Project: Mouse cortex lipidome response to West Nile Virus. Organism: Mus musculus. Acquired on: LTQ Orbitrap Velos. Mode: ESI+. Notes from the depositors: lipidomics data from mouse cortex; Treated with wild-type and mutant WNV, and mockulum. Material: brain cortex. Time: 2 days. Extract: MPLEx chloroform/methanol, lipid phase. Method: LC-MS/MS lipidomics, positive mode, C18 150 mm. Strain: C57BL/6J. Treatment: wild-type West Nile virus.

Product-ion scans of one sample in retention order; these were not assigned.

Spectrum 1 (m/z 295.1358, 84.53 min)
277.146	100
235.049	20
237.077	15
278.238	11
253.267	9
207.171	8
267.289	7
231.236	6
197.037	6
249.266	6
193.061	5
149.187	5
251.142	5
179.034	5
260.229	5
238.868	4
238.166	3
167.054	3
168.998	3
259.269	3
83.108	3
109.061	3
217.191	2
276.317	2
250.171	2

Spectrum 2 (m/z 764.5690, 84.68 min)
623.525	100
746.679	4
707.122	3
184.059	3
624.235	3
747.661	3
679.276	2
706.323	2

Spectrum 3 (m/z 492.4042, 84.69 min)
270.242	100
492.408	54
329.243	10
175.112	8
461.751	8
179.871	7
480.300	7
265.010	6
185.112	6
352.849	6
235.769	6
154.126	6
447.672	6
340.931	6

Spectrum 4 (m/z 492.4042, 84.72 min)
447.277	100
474.421	33
270.286	22
432.398	21
475.320	14
407.091	12
434.408	6
448.287	6
404.269	5
431.370	5
350.332	5
450.257	4
410.031	4
433.219	4
418.309	4
403.103	4
322.097	4
329.997	4
456.352	4
167.995	4
386.285	4
280.118	3
283.122	3
430.070	3
477.941	3
367.979	3
387.135	3
325.158	3
317.252	3
154.965	3
202.193	3
222.192	2
465.083	2
224.181	2
483.817	2
251.120	2

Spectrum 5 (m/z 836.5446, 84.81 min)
651.639	100
749.506	24
552.324	22
818.385	17
508.384	15
748.547	12
777.772	10
819.137	8
669.016	8
793.670	7
183.928	6
754.586	5
776.696	5
530.877	5
629.703	5
653.590	5
738.626	5
806.658	4
443.486	4
523.438	3
488.087	3
526.319	3
456.344	3
792.125	3
752.134	3
713.419	3
695.725	3
341.229	3
805.006	3
375.426	3
373.180	3
369.081	3
486.284	2
762.619	2
563.194	2

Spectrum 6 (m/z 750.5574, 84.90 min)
609.641	100
390.281	96
732.340	76
707.516	71
364.282	34
365.261	31
652.514	27
665.324	26
386.211	23
733.268	21
361.203	19
690.375	18
692.509	15
706.498	14
691.762	14
648.578	13
366.307	12
714.493	11
644.220	10
715.484	10
627.699	10
705.586	10
184.016	10
473.309	9
578.862	8
461.304	8
673.517	8
311.168	8
484.268	7
529.007	7
630.505	7
662.286	6
387.261	6
399.166	6
717.647	6
466.127	6

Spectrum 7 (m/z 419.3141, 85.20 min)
419.310	100
275.122	97
127.111	74
401.287	47
359.159	32
293.165	31
402.339	19
345.121	17
274.254	16
149.096	15
334.195	15
361.238	14
331.219	13
271.148	10
255.019	10
261.145	9
167.064	8
383.148	8
195.118	7
279.216	7
141.179	7
377.293	7
375.262	7
211.146	6
265.312	6
269.110	5
309.304	5
137.172	4
281.114	4
397.302	4
196.873	4
337.092	4
249.146	4
313.225	4
343.207	4
321.348	3

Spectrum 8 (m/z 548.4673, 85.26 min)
530.447	100
531.536	61
264.160	49
475.370	41
539.679	38
488.473	23
305.204	13
341.357	11
306.131	10
471.263	10
490.181	9
487.813	8
463.126	8
282.296	6
460.416	6
418.294	6
489.137	6
532.474	6
417.443	6
540.448	6
491.014	6
435.195	5
485.190	5
430.734	5
506.296	5
503.652	5
421.195	5
474.189	5
436.147	4
291.198	4
345.357	4
502.262	4
415.285	4
342.210	4
461.246	4
419.376	4

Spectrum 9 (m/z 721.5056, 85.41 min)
703.578	100
636.004	97
702.757	88
595.518	74
661.433	59
704.544	45
538.568	37
465.429	37
647.344	33
580.582	32
184.106	25
589.225	23
493.272	22
662.387	22
639.081	21
547.381	21
663.351	21
675.706	20
537.459	19
705.204	19
574.826	19
495.277	18
391.999	17
528.282	17
533.564	16
591.665	16
579.468	16
311.173	15
327.184	15
685.035	15
623.447	14
633.110	14
615.387	14
660.578	13
603.395	13
568.533	13

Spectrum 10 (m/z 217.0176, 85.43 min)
157.107	100
173.120	81
158.086	36
119.084	35
155.019	33
161.072	29
175.151	23
200.132	22
171.110	17
199.121	17
156.032	13
109.105	13
189.126	12
135.022	12
160.203	8
174.027	6
117.013	5
147.195	5
115.073	4

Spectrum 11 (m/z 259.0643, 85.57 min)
241.252	100
217.079	67
213.121	47
199.122	30
203.221	22
157.001	20
159.020	18
216.094	14
173.106	14
165.141	13
223.115	10
177.041	7
113.046	6
201.117	5
175.032	5
181.183	5
215.134	4

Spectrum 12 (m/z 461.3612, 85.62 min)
443.408	100
289.041	58
401.148	47
303.169	41
403.266	36
376.068	29
321.302	28
155.120	22
141.132	18
329.133	18
387.211	17
444.377	14
255.171	14
373.282	12
345.258	11
361.335	10
307.201	10
415.361	10
239.134	9
269.296	9
265.154	8
181.076	7
405.370	7
427.382	7
253.114	7
337.175	7
359.117	7
319.222	7
452.939	7
417.320	6
327.281	6
357.373	6
433.316	6
137.005	6
419.393	5
333.116	5

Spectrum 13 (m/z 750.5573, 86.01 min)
707.638	100
390.286	98
609.534	95
690.541	39
732.569	36
364.281	28
705.996	26
731.942	26
652.638	23
733.409	21
365.283	20
665.210	20
708.676	19
662.311	18
519.448	18
361.244	16
692.526	15
741.003	14
718.336	13
651.799	13
712.877	13
387.267	13
676.390	11
386.374	11
366.142	11
689.628	11
385.363	10
654.562	10
481.265	9
458.237	9
720.124	9
701.599	8
615.524	8
620.475	8
644.045	8
691.906	8

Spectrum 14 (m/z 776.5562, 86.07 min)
392.372	100
758.740	32
733.619	30
385.313	23
759.738	11
678.498	10
691.445	9
716.656	9
613.610	9
483.476	8
749.390	6
718.556	6
715.617	6
741.023	6
525.526	5
547.433	5
622.368	5
728.558	5
711.464	5
510.405	4
635.849	4
705.368	4
502.325	4
591.684	3
184.125	3
555.402	3
692.219	3
550.389	3
732.328	3
453.137	3
423.217	3
702.499	3
686.803	2
740.378	2
633.738	2
695.130	2

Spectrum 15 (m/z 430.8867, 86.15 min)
320.871	100
318.886	46
208.973	11
311.262	8
210.861	4
412.304	2
343.058	2

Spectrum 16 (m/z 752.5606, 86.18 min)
392.314	100
364.267	57
734.710	54
709.564	35
361.283	26
735.499	25
692.394	25
667.295	22
654.636	18
389.337	17
708.673	16
693.456	13
694.322	12
611.511	8
442.884	8
743.843	7
640.191	6
716.505	6
590.699	5
629.498	5
572.899	5
407.160	5
717.512	5
319.183	4
177.066	4
390.086	4
391.183	4
616.161	4
736.555	4
660.422	4
610.582	4
448.193	4
414.309	4
412.373	3
481.333	3
562.505	3

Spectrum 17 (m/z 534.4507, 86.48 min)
516.395	100
517.277	58
476.314	41
449.199	35
474.375	33
452.440	17
499.435	14
475.115	11
450.039	9
451.379	9
459.368	8
498.659	8
495.758	7
391.859	7
447.293	7
518.180	7
446.412	7
294.893	7
282.252	7
434.415	6
460.249	6
525.873	6
409.133	6
349.174	6
376.240	6
492.298	6
506.270	5
461.209	5
236.180	5
198.003	5
477.511	5
255.167	5
260.116	5
433.242	4
312.375	4
362.292	4

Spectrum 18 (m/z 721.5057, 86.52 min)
703.024	100
661.421	43
647.388	31
675.572	31
184.132	31
663.370	29
636.130	21
643.873	20
595.189	20
623.575	19
660.687	19
703.858	18
580.556	17
633.658	16
533.388	16
621.443	16
337.197	15
393.169	14
712.592	14
556.942	12
397.218	12
457.309	12
537.372	11
648.558	11
351.282	11
591.392	10
385.113	10
223.149	10
221.050	10
635.003	10
415.234	9
391.263	9
395.875	9
255.194	8
607.457	8
347.366	8

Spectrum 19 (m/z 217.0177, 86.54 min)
157.007	100
198.972	84
173.176	71
155.087	60
175.985	35
133.168	27
147.169	24
159.032	21
115.000	20
161.142	15
158.002	14
72.047	14
105.071	13
167.083	7

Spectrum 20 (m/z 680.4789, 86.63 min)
662.426	100
624.482	32
663.568	25
592.508	23
598.320	20
550.286	20
594.918	19
620.471	18
595.529	17
606.551	17
568.448	15
617.317	12
424.177	11
311.267	11
175.138	9
386.182	9
548.654	9
477.253	9
559.457	9
564.525	8
344.170	8
533.183	7
638.482	7
534.336	7
622.238	7
593.352	7
492.324	7
619.602	7
195.167	7
378.295	6
515.798	6
520.149	6
204.191	6
597.385	6
269.129	6
280.160	6

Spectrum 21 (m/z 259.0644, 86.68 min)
241.205	100
199.109	66
213.109	54
217.028	52
175.114	45
157.032	24
231.128	22
242.024	17
218.043	15
190.963	13
114.951	12
203.096	12
179.204	12
214.273	11
135.065	10
121.098	7
91.124	6
215.992	6
230.240	5
193.126	5
176.948	5
195.059	4
174.055	3

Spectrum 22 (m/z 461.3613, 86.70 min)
443.314	100
444.288	65
289.171	54
401.349	49
329.208	39
387.219	35
375.920	34
141.133	31
405.278	28
303.090	28
255.155	22
415.492	22
321.275	20
431.206	18
253.140	15
418.201	14
379.009	14
429.486	13
426.273	13
403.247	12
123.074	12
99.126	11
313.184	10
400.282	10
343.113	10
374.379	10
435.158	9
269.105	9
430.240	9
163.117	9
373.245	8
293.255	8
195.144	7
307.258	7
237.146	7
402.231	7

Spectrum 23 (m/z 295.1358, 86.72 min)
277.174	100
235.207	22
237.075	15
278.162	12
249.127	9
207.163	9
123.125	7
223.116	7
197.098	7
181.053	6
209.045	6
267.320	6
195.103	5
259.279	5
236.107	5
171.206	4
239.183	4
219.201	4
193.204	4
265.158	4
179.100	4
191.099	4
221.225	4
149.185	3
233.163	3
207.975	3
230.956	3
135.126	3
157.170	3
95.083	3
163.156	2
263.123	2
206.112	2
161.089	2
125.120	2
159.047	2

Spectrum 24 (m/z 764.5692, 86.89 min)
623.564	100
746.692	8
706.933	7
747.556	5
679.302	5
184.072	5
579.712	4
680.164	4
705.889	2

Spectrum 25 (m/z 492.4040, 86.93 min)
447.321	100
474.343	32
407.147	20
432.148	15
475.324	10
390.367	7
433.184	7
410.336	7
446.280	5
270.214	5
404.309	5
462.386	5
456.275	4
360.170	4
449.741	4
465.347	4
193.042	4
255.230	3
429.197	3
380.313	3
435.291	3
344.181	3
189.077	3
376.364	3
434.185	3
381.452	3
335.265	3
430.336	3
405.077	3
248.281	3
357.275	3
400.444	3
347.164	3
190.040	2
322.390	2
457.319	2

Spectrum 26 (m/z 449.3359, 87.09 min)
449.341	100
431.393	34
389.241	15
432.329	9
291.120	6
141.141	6
290.044	5
319.228	4
403.246	4
289.048	4
361.266	4
333.119	4
407.176	4
391.440	4
406.013	4
364.862	4
389.936	3
277.247	3
285.092	3
367.077	3
413.359	3
308.976	3
387.284	3
419.364	3
279.096	2
393.098	2
340.201	2
349.116	2
253.195	2
237.175	2
375.155	2
336.119	2
337.368	2
353.953	2
388.144	2
317.348	2

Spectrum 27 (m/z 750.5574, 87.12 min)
732.643	100
390.310	92
707.590	47
609.690	47
365.312	29
665.268	29
689.644	29
387.286	28
364.339	27
361.297	27
385.333	22
627.607	22
652.608	22
733.709	17
520.945	16
690.519	16
706.053	16
562.379	16
498.568	15
386.216	13
643.992	12
621.994	11
342.653	10
647.793	10
714.803	9
592.688	9
431.474	9
589.467	9
366.160	9
742.221	9
714.162	8
721.114	8
692.385	8
602.390	8
411.192	8
663.493	8

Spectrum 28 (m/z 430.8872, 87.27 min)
320.898	100
318.899	45
209.015	13
311.245	8
413.343	7
210.989	6
343.084	2
342.106	2
373.244	2

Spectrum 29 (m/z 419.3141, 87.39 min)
275.001	100
401.272	41
127.032	41
293.133	32
402.220	20
359.144	15
345.216	14
149.025	13
361.038	12
85.088	11
337.004	10
269.086	9
334.251	8
137.018	6
373.243	6
307.269	6
375.252	5
197.036	5
285.247	5
313.034	5
363.155	5
255.007	5
123.003	4
331.317	4
317.206	4
211.032	4
384.230	3
261.025	3
360.080	3
265.197	3
225.194	3
385.319	3
335.056	3
235.106	3
291.062	3
383.363	3

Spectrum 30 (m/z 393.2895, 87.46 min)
333.198	100
351.285	70
375.201	61
376.168	38
335.248	35
281.096	33
311.174	27
239.088	27
359.270	23
358.177	23
223.124	17
337.217	17
291.211	14
347.169	13
365.151	12
315.244	12
350.309	12
137.026	11
363.344	11
307.874	10
221.221	10
217.002	10
256.999	9
248.918	9
205.017	7
275.203	6
225.161	6
97.049	6
122.983	6
213.059	5
311.874	5
299.019	5
365.964	4
331.197	4
290.303	4
197.041	4

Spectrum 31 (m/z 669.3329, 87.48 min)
311.261	100
283.295	61
611.098	52
651.592	35
650.974	34
550.887	34
652.404	32
609.467	28
584.254	24
312.265	24
397.279	22
340.155	16
295.305	15
581.409	14
625.163	13
549.502	13
587.089	12
537.437	12
566.957	11
439.266	11
249.038	10
284.181	10
379.176	9
486.563	9
195.128	8
596.925	8
281.133	8
389.310	8
427.342	8
481.012	7
567.610	7
624.317	7
384.383	7
474.744	7
534.728	7
367.075	7

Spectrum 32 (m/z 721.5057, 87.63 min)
721.503	100
703.686	23
661.453	12
663.501	7
615.315	6
595.502	6
533.396	5
603.199	5
589.545	5
702.875	4
633.546	4
684.957	4
529.311	4
623.485	4
691.550	3
647.605	3
325.242	3
547.419	3
704.606	3
639.037	3
539.216	3
575.569	3
591.587	3
387.195	3
464.284	3
465.282	3
560.987	3
445.516	3
184.145	2
645.123	2
355.308	2
475.783	2
680.120	2
551.597	2
209.152	2
636.094	2

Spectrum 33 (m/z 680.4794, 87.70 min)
662.554	100
595.090	62
624.422	57
663.578	48
620.098	47
606.551	45
623.113	23
598.191	23
664.889	23
631.474	22
602.448	21
533.442	20
400.213	19
595.733	18
550.367	17
564.320	16
568.689	16
620.913	15
395.303	14
546.258	12
499.389	12
593.389	12
540.590	12
371.436	11
398.970	11
592.387	11
293.123	11
390.375	10
379.058	10
451.952	10
425.130	10
612.307	10
645.232	10
582.393	9
251.117	9
367.187	9

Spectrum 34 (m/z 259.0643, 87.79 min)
216.915	100
241.174	80
231.142	39
157.004	35
242.159	34
213.110	30
199.077	29
177.188	19
215.068	19
147.030	18
240.256	18
175.137	16
223.272	15
184.037	11
187.016	10
184.894	10
158.881	10
173.165	10
201.152	6
189.184	6
174.118	6
229.205	6
123.002	5
199.810	4
140.113	4
133.043	3
99.043	2

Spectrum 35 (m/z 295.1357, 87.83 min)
277.191	100
235.069	24
237.073	20
207.089	14
249.171	13
278.074	9
179.057	9
209.017	9
122.992	8
259.244	7
221.067	7
267.236	7
137.036	6
263.330	6
236.121	6
181.089	5
253.072	5
177.133	5
165.133	4
97.086	4
238.176	4
239.155	4
241.151	3
192.973	3
159.060	3
125.065	3
149.104	3
167.078	2
163.046	2
127.026	2
124.122	2
245.087	2

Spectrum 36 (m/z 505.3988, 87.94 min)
487.416	100
445.241	33
447.224	32
417.426	27
488.415	20
431.230	13
423.194	12
411.270	12
420.013	10
469.439	10
405.489	10
251.123	9
428.302	9
329.263	9
463.350	9
359.207	9
461.485	8
277.170	8
311.217	8
333.294	8
433.380	7
309.228	6
403.242	6
295.335	6
478.302	6
429.484	6
347.108	5
343.111	5
470.488	5
357.233	5
477.336	5
341.187	5
385.458	5
427.421	5
285.152	5
416.474	5

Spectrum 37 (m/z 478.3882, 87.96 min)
460.370	100
461.349	63
418.137	59
393.080	53
419.141	35
433.313	19
420.470	18
435.178	16
390.301	15
434.154	13
255.031	11
241.091	11
415.249	11
380.244	10
391.182	10
404.347	10
393.923	9
437.025	9
339.228	9
362.334	8
396.090	8
356.924	8
251.304	8
382.371	7
340.371	7
361.122	7
379.161	7
424.429	7
178.968	6
443.184	6
442.281	6
464.456	6
406.334	6
363.150	5
422.292	5
236.993	5

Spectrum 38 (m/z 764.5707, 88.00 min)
623.509	100
747.552	5
706.988	5
624.204	5
746.503	5
184.134	5
679.178	3
579.691	3

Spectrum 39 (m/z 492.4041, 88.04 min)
447.318	100
474.332	57
270.335	22
475.250	20
432.342	18
407.132	16
456.352	10
433.149	8
448.064	7
371.277	7
411.183	7
393.428	5
418.162	5
307.323	5
457.454	5
361.685	5
409.850	4
357.067	4
403.323	4
404.288	3
431.290	3
469.317	3
222.016	3
465.005	3
321.149	3
325.249	3
283.256	3
405.299	3
355.036	3
174.966	3
308.181	3
328.209	3
330.123	3
414.242	3
445.853	2
280.169	2

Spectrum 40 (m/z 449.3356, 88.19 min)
431.214	100
389.176	59
391.309	40
291.240	38
432.100	32
405.389	30
361.352	30
364.127	26
390.150	19
335.389	16
289.196	15
290.251	15
295.047	14
309.267	14
142.051	10
404.005	10
181.033	10
403.204	10
432.926	9
141.174	9
417.229	9
392.239	9
192.957	8
329.382	8
386.223	8
143.008	8
406.199	7
229.030	7
275.120	7
269.338	7
372.192	7
308.183	7
319.115	7
375.184	7
179.026	6
364.952	6
